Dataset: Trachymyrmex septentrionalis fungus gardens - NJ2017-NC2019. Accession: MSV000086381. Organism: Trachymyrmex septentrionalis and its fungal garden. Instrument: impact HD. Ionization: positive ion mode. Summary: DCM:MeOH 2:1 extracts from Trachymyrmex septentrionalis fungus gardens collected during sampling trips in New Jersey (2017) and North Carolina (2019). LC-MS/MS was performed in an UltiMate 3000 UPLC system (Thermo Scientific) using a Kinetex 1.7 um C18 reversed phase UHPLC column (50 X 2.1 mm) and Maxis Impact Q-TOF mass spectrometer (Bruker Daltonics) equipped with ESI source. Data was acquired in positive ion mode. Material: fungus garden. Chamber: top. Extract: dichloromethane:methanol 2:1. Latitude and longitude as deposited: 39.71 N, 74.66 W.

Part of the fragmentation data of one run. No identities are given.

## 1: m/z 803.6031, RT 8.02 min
strong (>30%): 801.5885 803.6027
medium (5-30%): 319.2152 505.3428 545.3439 615.5019 800.6053
weak (<5%): 149.0271 211.0781 506.3512 529.3572 544.3668 547.3561 613.4843 614.4741 673.4611 785.6022 786.6074 799.5942

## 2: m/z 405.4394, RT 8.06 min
strong (>30%): 69.0369 83.0549 97.0725 111.0898
medium (5-30%): 71.0526 85.0700 98.0751 349.1522 403.2729

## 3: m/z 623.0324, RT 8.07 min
strong (>30%): 477.9857 540.0037 623.0314
medium (5-30%): 289.9314 331.9444 351.9522 373.9567 393.9627 413.9701 415.9656 455.9828 457.9780 475.9904 541.0068 558.0177 620.7036
weak (<5%): 125.9669 290.9151 478.9883

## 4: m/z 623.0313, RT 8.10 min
strong (>30%): 477.9852 540.0044 623.0326
medium (5-30%): 289.9302 331.9427 351.9499 353.9424 393.9632 413.9709 415.9667 455.9833 457.9789 475.9897 541.0053 558.0146
weak (<5%): 269.9243 620.7069

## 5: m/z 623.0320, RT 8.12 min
strong (>30%): 477.9846 540.0051 558.0167 623.0316
medium (5-30%): 125.9663 289.9326 331.9442 351.9533 393.9625 413.9677 415.9684 455.9825 475.9909 541.0106
weak (<5%): 311.9348 329.9507 373.9564 457.9771 478.9838 559.0201 620.7131

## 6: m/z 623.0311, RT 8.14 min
strong (>30%): 540.0035 623.0316
medium (5-30%): 287.9348 289.9316 331.9433 351.9519 393.9651 413.9682 415.9646 455.9837 457.9801 475.9901 477.9847 541.0079 558.0168 620.7042
weak (<5%): 269.9255 290.9131 309.9413 329.9508 478.9911

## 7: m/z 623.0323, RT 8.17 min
strong (>30%): 477.9855 540.0040 558.0165 623.0318
medium (5-30%): 125.9659 331.9441 351.9539 373.9586 393.9640 413.9721 415.9649 455.9821 457.9789 475.9916 541.0102
weak (<5%): 204.9549 269.9238 287.9367 333.9374 353.9490 559.0165 620.7012

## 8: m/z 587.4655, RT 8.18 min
strong (>30%): 331.2143 585.4465 585.5096 587.4664
medium (5-30%): 95.0585 126.0619 179.0857 193.0641 251.1157 300.2401 311.2829 332.2184 475.9831 529.4683 558.0122 568.5071 584.4929

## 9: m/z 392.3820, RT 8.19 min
strong (>30%): 154.1364 182.1344 364.3845 365.3875 392.3820
medium (5-30%): 97.0712 107.0573 138.1010 237.0923 292.2935 335.1728 366.3986
weak (<5%): 70.0308 83.0407 95.0561 123.0906 155.1371 263.1501 278.2737 375.3695 390.3060

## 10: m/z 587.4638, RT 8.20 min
strong (>30%): 331.2139 587.4636
medium (5-30%): 168.1147 193.0637 332.2194 558.0111 584.5042 585.3697 585.4445 585.5135
weak (<5%): 161.1105 179.0467 181.0275 283.2450 568.5056 584.5565 585.2786

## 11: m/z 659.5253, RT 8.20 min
strong (>30%): 659.5225
medium (5-30%): 375.2458 657.4047 657.5316 657.5707
weak (<5%): 193.1041 237.0914 319.2139 320.2159 321.2297 352.3911 495.2639 607.3936

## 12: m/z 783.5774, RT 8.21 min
strong (>30%): 783.5769
medium (5-30%): 124.0593 317.1971 527.3373 528.3342 780.5943 781.5376 781.5958
weak (<5%): 318.2037 319.2240 353.2606 489.3475 490.3519 491.3654 551.3293 611.4648 612.4714 613.4749 780.6682 781.1946

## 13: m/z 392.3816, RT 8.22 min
strong (>30%): 154.1366 182.1344 364.3853 365.3899 392.3807
medium (5-30%): 95.0569 155.1381 292.2877
weak (<5%): 81.0368 83.0529 93.0407 96.0527 97.0730 100.0824 109.0753 110.0697 123.0904 140.1187 183.1379 294.3033 333.1586 374.3647

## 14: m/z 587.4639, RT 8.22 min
strong (>30%): 331.2143 585.4487 587.4651
medium (5-30%): 209.0909 332.2172 333.2212 584.5053
weak (<5%): 95.0565 142.1399 291.1540 569.5171

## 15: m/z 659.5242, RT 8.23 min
strong (>30%): 659.5228
medium (5-30%): 319.2121 657.4053 657.5788
weak (<5%): 101.0433 193.1016 207.0856 320.2197 321.2360 375.2431 439.1975 491.3744 495.2620 496.2732 549.3149 551.3253 656.5057 656.5676 657.4997 657.5415

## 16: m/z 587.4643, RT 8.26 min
strong (>30%): 331.2135 587.4648
medium (5-30%): 332.2191 585.4406 585.4793 585.5182
weak (<5%): 153.1066 161.1144 168.1182 245.1350 311.2816 333.2279 475.9821 550.4977 558.0063 584.4952 585.2759

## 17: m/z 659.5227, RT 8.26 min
strong (>30%): 495.2619 551.3261 659.5216
medium (5-30%): 319.2157 383.1310 439.2000 496.2637 552.3286 607.3901 608.3966 657.5128
weak (<5%): 193.1003 237.0940 320.2212 321.2303 341.2984 375.2400 377.2629 440.2017 656.5551 657.3415 657.4077

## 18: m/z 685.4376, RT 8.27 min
strong (>30%): 685.4371

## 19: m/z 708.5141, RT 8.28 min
strong (>30%): 495.2641 551.3273 552.3295 607.3907 608.3942 663.4542 664.4566
medium (5-30%): 439.1975 496.2658 497.2708 553.3347 609.3979 665.4606
weak (<5%): 383.1320 440.2012 610.4036 666.4669 705.4819 705.5189 705.6014 706.6107 708.5170

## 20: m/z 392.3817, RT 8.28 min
strong (>30%): 154.1362 182.1350 364.3857 392.3827
medium (5-30%): 84.0499 95.0573 155.1390 183.1395 292.2894 365.3896 374.3743
weak (<5%): 81.0384 97.0724 100.0845 109.0731 123.0902 149.1102 152.1210 294.3029 362.3721 364.3432 366.3922

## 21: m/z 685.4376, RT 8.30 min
strong (>30%): 685.4377

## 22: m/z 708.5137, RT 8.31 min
strong (>30%): 495.2629 551.3273 552.3303 607.3909 608.3936 663.4545 664.4575
medium (5-30%): 439.1993 496.2665 497.2703 553.3347 609.3974 665.4590
weak (<5%): 383.1334 440.2014 498.2797 610.3965 666.4675 705.6014 706.5988 708.5211

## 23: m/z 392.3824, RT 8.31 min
strong (>30%): 154.1368 182.1343 364.3858 392.3814
medium (5-30%): 100.0829 155.1405 292.2882 365.3896
weak (<5%): 69.0362 70.0300 81.0391 84.0500 95.0554 98.0679 110.0687 121.0747 123.0905 152.1238 168.1541 183.1373 196.1488 374.3715

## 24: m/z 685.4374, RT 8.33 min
strong (>30%): 685.4371

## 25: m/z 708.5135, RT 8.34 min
strong (>30%): 495.2627 551.3268 552.3293 607.3909 608.3945 663.4556 664.4573
medium (5-30%): 439.1979 496.2666 553.3331 609.3979 665.4604
weak (<5%): 383.1332 440.1985 441.2082 497.2702 554.3376 610.4034 705.5973 708.5150

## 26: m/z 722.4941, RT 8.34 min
strong (>30%): 685.4376 686.4410
medium (5-30%): 495.2629 496.2668 551.3271 552.3306 607.3906 608.3947 663.4551 664.4587
weak (<5%): 439.1989 553.3345 609.3975 665.4619 687.4429

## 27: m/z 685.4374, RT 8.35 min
strong (>30%): 685.4373

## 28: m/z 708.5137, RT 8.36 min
strong (>30%): 495.2630 551.3275 552.3299 607.3909 608.3947 663.4542 664.4592
medium (5-30%): 439.1979 496.2664 553.3356 609.3953 665.4593
weak (<5%): 383.1357 440.2016 497.2685 554.3361 610.4000 705.5889 708.5082

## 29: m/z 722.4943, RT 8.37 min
strong (>30%): 685.4368 686.4407
medium (5-30%): 495.2630 496.2669 551.3271 552.3306 607.3903 608.3943 663.4540
weak (<5%): 439.1986 440.2019 497.2676 553.3329 609.3981 664.4576 687.4421 703.4459

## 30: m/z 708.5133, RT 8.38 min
strong (>30%): 495.2637 551.3271 552.3303 607.3913 608.3936 663.4539 664.4581
medium (5-30%): 439.1968 496.2665 497.2708 553.3313 609.3976 665.4598
weak (<5%): 383.1328 440.2046 610.3998 705.5946 708.5121

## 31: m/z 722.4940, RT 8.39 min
strong (>30%): 685.4370 686.4405
medium (5-30%): 495.2628 496.2662 551.3269 552.3304 607.3896 608.3943 663.4542 664.4578
weak (<5%): 439.1992 440.2028 497.2704 553.3347 609.3955 665.4619 687.4452 703.4474

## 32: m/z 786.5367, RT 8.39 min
strong (>30%): 124.0612 551.3266 607.3915
medium (5-30%): 125.0592 495.2631 496.2684 552.3289 608.3937 663.4532 664.4600
weak (<5%): 122.0709 123.0652 439.1977 497.2668 553.3329 609.4013 665.4611

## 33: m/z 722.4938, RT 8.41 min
strong (>30%): 685.4374
medium (5-30%): 495.2630 496.2665 551.3278 552.3311 607.3908 608.3939 663.4550 664.4586 686.4407
weak (<5%): 439.1982 440.2027 497.2703 553.3334 609.3964 665.4605 687.4429 703.4487

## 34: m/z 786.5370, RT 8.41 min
strong (>30%): 124.0613 551.3285 607.3908
medium (5-30%): 125.0619 495.2625 496.2678 552.3313 608.3926 663.4551 664.4560
weak (<5%): 122.0713 123.0667 439.2002 497.2682 553.3362 609.3964 665.4658

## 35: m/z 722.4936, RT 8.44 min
strong (>30%): 685.4376 686.4412
medium (5-30%): 439.1990 495.2632 496.2668 551.3275 552.3306 607.3908 608.3940 663.4543 664.4592
weak (<5%): 440.2028 497.2680 553.3339 609.3982 665.4606 687.4445

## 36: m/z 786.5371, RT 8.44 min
strong (>30%): 124.0614 551.3272 607.3913
medium (5-30%): 125.0612 495.2625 496.2670 552.3304 608.3948 663.4554 664.4575
weak (<5%): 122.0704 123.0658 439.1978 440.2003 553.3318 609.4017 665.4608

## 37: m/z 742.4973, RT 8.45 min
strong (>30%): 80.0178 83.0292 495.2608 551.3255 607.3904 663.4558 685.4352 686.4392
medium (5-30%): 81.0230 440.2081 496.2735 497.2680 552.3318 608.3932 664.4634 687.4475
weak (<5%): 80.9157 739.5123

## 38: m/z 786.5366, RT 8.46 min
strong (>30%): 124.0614 551.3270
medium (5-30%): 125.0619 495.2628 496.2641 552.3304 607.3909 608.3942 663.4553 664.4594
weak (<5%): 122.0707 123.0656 439.1971 497.2714 553.3298 609.3996 665.4583

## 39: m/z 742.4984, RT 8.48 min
strong (>30%): 80.0180 83.0289 495.2634 551.3285 607.3866 685.4387 686.4423
medium (5-30%): 496.2634 552.3258 608.3906 663.4486 664.4575 687.4409 739.5854
weak (<5%): 609.4040

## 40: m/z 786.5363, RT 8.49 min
strong (>30%): 124.0612 551.3268
medium (5-30%): 125.0625 439.2000 495.2624 496.2659 552.3314 607.3909 608.3962 663.4548 664.4581
weak (<5%): 122.0709 123.0664 440.2029 497.2712 553.3326 609.4022 665.4624

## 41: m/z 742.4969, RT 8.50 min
strong (>30%): 83.0295 551.3278 607.3893 685.4360 686.4418
medium (5-30%): 80.0176 439.1988 495.2606 496.2633 552.3259 608.3904 663.4532 687.4465
weak (<5%): 664.4519 665.4510

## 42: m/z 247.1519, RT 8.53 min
strong (>30%): 124.0618 148.0644
medium (5-30%): 107.0328 125.0625 165.0935
weak (<5%): 189.0940

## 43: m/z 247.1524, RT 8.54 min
strong (>30%): 124.0615
medium (5-30%): 107.0326 148.0642 165.0925
weak (<5%): 83.0301 125.0653

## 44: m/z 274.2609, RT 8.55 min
strong (>30%): 274.2608
medium (5-30%): 88.0452 100.0452 106.0581 254.2333 256.2473 272.2440
weak (<5%): 212.2212 228.2150 257.2620

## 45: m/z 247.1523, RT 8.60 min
strong (>30%): 124.0611
medium (5-30%): 107.0318 148.0640 165.0921
weak (<5%): 65.9993 83.0275 125.0663 149.0675 189.0925

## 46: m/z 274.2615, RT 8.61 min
strong (>30%): 274.2616
medium (5-30%): 88.0462 212.2188 230.2330 254.2349 256.2500
weak (<5%): 255.2338

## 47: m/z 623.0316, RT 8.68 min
strong (>30%): 477.9832 540.0035 623.0314
medium (5-30%): 245.9220 331.9427 351.9528 353.9494 393.9645 413.9705 415.9671 455.9824 457.9812 475.9900 541.0078 558.0138 559.0222 620.7046
weak (<5%): 287.9340 621.4446 621.4984

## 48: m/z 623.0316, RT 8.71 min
strong (>30%): 477.9832 540.0051 558.0164 623.0310
medium (5-30%): 289.9290 311.2917 331.9466 351.9514 353.9491 373.9617 393.9646 413.9723 415.9640 455.9821 457.9804 475.9870 478.9782 541.0095 620.7075 621.3582
weak (<5%): 292.9071 621.4014

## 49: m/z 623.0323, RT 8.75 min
strong (>30%): 477.9874 540.0020 623.0309
medium (5-30%): 248.9663 289.9330 311.9384 331.9447 351.9551 353.9493 393.9652 413.9723 415.9659 455.9822 457.9785 475.9874 541.0042 558.0135 559.0193 620.7013
weak (<5%): 349.9539 373.9541 395.9594

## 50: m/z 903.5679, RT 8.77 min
strong (>30%): 520.2457 885.5613 886.5585 903.5714
medium (5-30%): 460.2345 492.2461 505.2205 519.2426 521.2479 575.2634 576.2740 591.2654 593.2823 606.2888 607.2837 635.2889 661.2955 662.3007 825.5296 887.5659 901.5576
weak (<5%): 461.2249

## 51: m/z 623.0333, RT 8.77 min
strong (>30%): 477.9864 540.0054 623.0316
medium (5-30%): 331.9437 351.9548 393.9658 413.9709 415.9652 455.9850 457.9807 475.9932 541.0078 558.0174 620.7065
weak (<5%): 245.9217 287.9329 289.9329 311.9347 333.9369 352.9385 559.0211 621.4309

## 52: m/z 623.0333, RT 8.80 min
strong (>30%): 540.0046 623.0338
medium (5-30%): 274.9225 289.9311 331.9432 373.9521 393.9626 395.9570 413.9714 415.9657 455.9864 475.9895 477.9853 541.0077 558.0158 559.0189 620.7093 621.3868
weak (<5%): 290.9116 333.9396 351.9569 478.9772

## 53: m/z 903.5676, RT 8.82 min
strong (>30%): 520.2422 606.2864 885.5569 886.5624 903.5685
medium (5-30%): 492.2484 515.2402 519.2359 521.2479 548.2789 575.2620 576.2643 591.2579 607.2852 661.3038 662.3036 825.5440 887.5629
weak (<5%): 460.2213 461.2261 592.2686 901.5526

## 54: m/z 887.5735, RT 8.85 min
strong (>30%): 887.5723
weak (<5%): 575.2755 591.2589 592.2789 593.2797 610.2676 827.5502 869.5700 884.6879 885.5474 886.0419

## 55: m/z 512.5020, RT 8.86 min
strong (>30%): 256.2501 283.2502 512.5012
medium (5-30%): 102.0608 181.0650 195.0773 228.2176 257.2534 274.2620 284.2525 311.2782 509.2689 510.2795 510.4960
weak (<5%): 123.0915

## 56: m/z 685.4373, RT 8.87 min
strong (>30%): 685.4364
medium (5-30%): 282.2655 359.0207 666.6385 667.6426 683.5570 683.6320
weak (<5%): 167.0365 197.0602 227.0860 239.0808 254.2694 264.2533 265.2391 300.2794 355.0600 412.3526 429.0856 648.6373 682.5899 683.3133 683.5148

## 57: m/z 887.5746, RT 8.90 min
strong (>30%): 887.5740
weak (<5%): 515.2399 517.2613 533.2499 575.2683 576.2719 591.2615 592.2656 593.2762 594.2774 609.2701 610.2704 827.5438 828.5568 855.5580 869.5724 885.5498

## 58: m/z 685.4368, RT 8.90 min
strong (>30%): 685.4366
medium (5-30%): 282.2664 683.6303
weak (<5%): 221.0996 239.0780 264.2583 299.0475 311.1379 355.0602 359.0203 360.0239 630.6214 648.6275 649.6299 666.6346 667.6490 682.5727 683.3332 683.4297 683.5139 683.5677

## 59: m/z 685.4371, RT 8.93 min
strong (>30%): 685.4375
medium (5-30%): 282.2677
weak (<5%): 149.1081 195.0841 237.0960 264.2591 283.2772 300.2787 319.2147 359.0166 648.6307 666.6391 667.6411 682.4562 682.5497 683.5843

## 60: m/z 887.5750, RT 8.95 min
strong (>30%): 887.5721
weak (<5%): 515.2427 516.2540 533.2542 575.2653 576.2735 592.2719 593.2717 594.2853 827.5479 828.5597 855.5436 857.5476 869.5626 870.5734 885.5536

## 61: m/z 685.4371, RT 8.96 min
strong (>30%): 685.4389
medium (5-30%): 264.2540 666.6362 683.5295
weak (<5%): 282.2686 300.2783 384.3759 649.6309 667.6406 682.5325 682.5830 683.5815 683.6315

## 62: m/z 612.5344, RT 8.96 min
strong (>30%): 609.6726 612.5359
medium (5-30%): 109.0734 149.1101 294.3022 310.2969 418.4028 458.4300 566.5260 568.5428 569.5421 594.5246 595.5264 596.5401 610.6790
weak (<5%): 107.0588 161.1108 567.5334 584.5342 608.6722 609.5294 610.4770

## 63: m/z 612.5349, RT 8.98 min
strong (>30%): 609.6750 612.5332
medium (5-30%): 83.0516 95.0569 107.0587 109.0735 121.0734 123.0924 149.1085 175.1272 294.3012 295.3091 310.3016 311.2961 353.3902 566.5322 567.5359 568.5425 569.5550 594.5238 595.5312 610.6741
